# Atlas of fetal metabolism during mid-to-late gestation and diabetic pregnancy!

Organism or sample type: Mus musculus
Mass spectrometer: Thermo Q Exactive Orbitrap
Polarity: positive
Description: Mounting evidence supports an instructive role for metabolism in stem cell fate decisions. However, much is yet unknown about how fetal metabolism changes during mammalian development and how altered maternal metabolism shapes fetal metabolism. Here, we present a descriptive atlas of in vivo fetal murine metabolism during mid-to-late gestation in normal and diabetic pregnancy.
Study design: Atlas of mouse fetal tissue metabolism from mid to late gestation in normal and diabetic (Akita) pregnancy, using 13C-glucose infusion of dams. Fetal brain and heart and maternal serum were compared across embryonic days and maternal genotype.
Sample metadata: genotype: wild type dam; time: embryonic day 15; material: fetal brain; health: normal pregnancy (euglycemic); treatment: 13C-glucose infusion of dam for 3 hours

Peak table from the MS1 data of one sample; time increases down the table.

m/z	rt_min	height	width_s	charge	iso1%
150.039	5.26	1.1e5	12	-	-
139.050	5.26	6.9e4	28	-	-
138.038	5.26	6.0e4	16	-	-
138.098	5.26	4.4e4	28	-	-
208.092	5.26	3.2e4	22	-	-
138.050	5.26	3.2e4	19	-	-
261.084	5.26	3.0e4	12	-	-
512.172	5.26	3.0e4	12	-	-
509.115	5.26	2.6e4	12	-	-
201.087	5.26	2.5e4	41	-	-
308.144	5.26	2.5e4	22	-	-
188.092	5.26	1.9e4	34	-	-
159.076	5.26	1.7e4	19	-	-
199.169	5.26	1.5e4	32	-	-
332.185	5.26	1.4e4	31	-	-
151.096	5.26	1.4e4	28	-	-
212.129	5.31	2.0e5	22	-	-
213.123	5.31	1.9e5	79	1	16
261.144	5.31	1.5e5	28	-	-
146.081	5.31	8.3e4	25	-	-
448.182	5.31	7.6e4	19	-	-
184.071	5.31	5.5e4	22	-	-
138.013	5.31	4.9e4	12	-	-
199.063	5.31	4.3e4	28	-	-
200.978	5.31	3.8e4	15	-	-
182.048	5.31	3.8e4	19	-	-
483.119	5.31	3.7e4	12	-	-
232.117	5.31	3.7e4	28	-	-
244.117	5.31	2.6e4	41	-	-
246.164	5.31	2.2e4	22	-	-
538.094	5.31	2.2e4	25	-	-
412.139	5.31	2.1e4	15	-	-
166.097	5.31	2.1e4	47	-	-
277.199	5.31	1.8e4	44	-	-
325.160	5.31	1.6e4	22	-	-
401.096	5.36	1.9e5	16	-	-
214.098	5.36	1.4e5	56	-	-
204.086	5.36	1.1e5	35	-	-
212.112	5.36	9.8e4	25	-	-
212.058	5.36	9.1e4	28	-	-
192.050	5.36	8.9e4	28	-	-
217.068	5.36	8.7e4	28	-	-
197.058	5.36	7.5e4	25	-	-
295.128	5.36	6.3e4	25	-	-
445.060	5.36	6.0e4	22	-	-
239.008	5.36	5.8e4	28	-	-
279.029	5.36	5.8e4	19	-	-
188.128	5.36	5.8e4	35	-	-
212.081	5.36	5.6e4	32	-	-
301.011	5.36	5.3e4	28	-	-
371.157	5.36	4.9e4	22	-	-
466.119	5.36	4.4e4	19	-	-
245.089	5.36	3.8e4	25	-	-
322.052	5.36	3.4e4	19	-	-
215.139	5.36	3.2e4	53	-	-
104.082	5.36	2.9e4	44	-	-
645.106	5.36	2.9e4	19	-	-
406.181	5.36	2.8e4	47	-	-
119.070	5.36	2.5e4	22	-	-
171.138	5.36	2.4e4	41	-	-
246.133	5.36	2.2e4	63	-	-
512.098	5.36	2.1e4	19	-	-
210.060	5.36	2.0e4	22	-	-
257.124	5.36	1.9e4	22	-	-
177.075	5.36	1.8e4	12	-	-
365.206	5.36	1.8e4	41	-	-
150.120	5.36	1.6e4	34	-	-
212.062	5.41	1.8e5	37	-	-
222.097	5.41	1.4e5	32	-	-
212.084	5.41	1.4e5	66	-	-
212.179	5.41	1.3e5	28	-	-
224.112	5.41	1.2e5	32	-	-
266.074	5.41	1.2e5	35	1	13
348.141	5.41	6.9e4	19	-	-
245.016	5.41	6.4e4	35	-	-
327.007	5.41	5.6e4	41	-	-
182.102	5.41	5.4e4	22	-	-
217.154	5.41	5.1e4	25	-	-
244.079	5.41	4.3e4	38	-	-
212.136	5.41	4.0e4	44	-	-
359.184	5.41	3.5e4	22	-	-
243.993	5.41	3.5e4	19	-	-
322.160	5.41	2.9e4	12	-	-
404.984	5.41	2.9e4	32	-	-
260.069	5.41	2.5e4	19	-	-
146.027	5.41	2.5e4	41	-	-
186.076	5.41	2.5e4	32	-	-
656.146	5.41	2.2e4	19	-	-
280.263	5.41	2.1e4	25	-	-
238.128	5.41	1.7e4	35	-	-
616.072	5.41	1.7e4	19	-	-
195.122	5.41	1.6e4	38	-	-
135.066	5.41	1.5e4	32	-	-
187.057	5.41	1.5e4	19	-	-
212.014	5.47	1.6e5	19	-	-
212.105	5.47	1.3e5	69	-	-
158.045	5.47	6.6e4	22	-	-
130.080	5.47	5.4e4	19	-	-
396.108	5.47	5.2e4	16	-	-
212.108	5.47	4.2e4	56	-	-
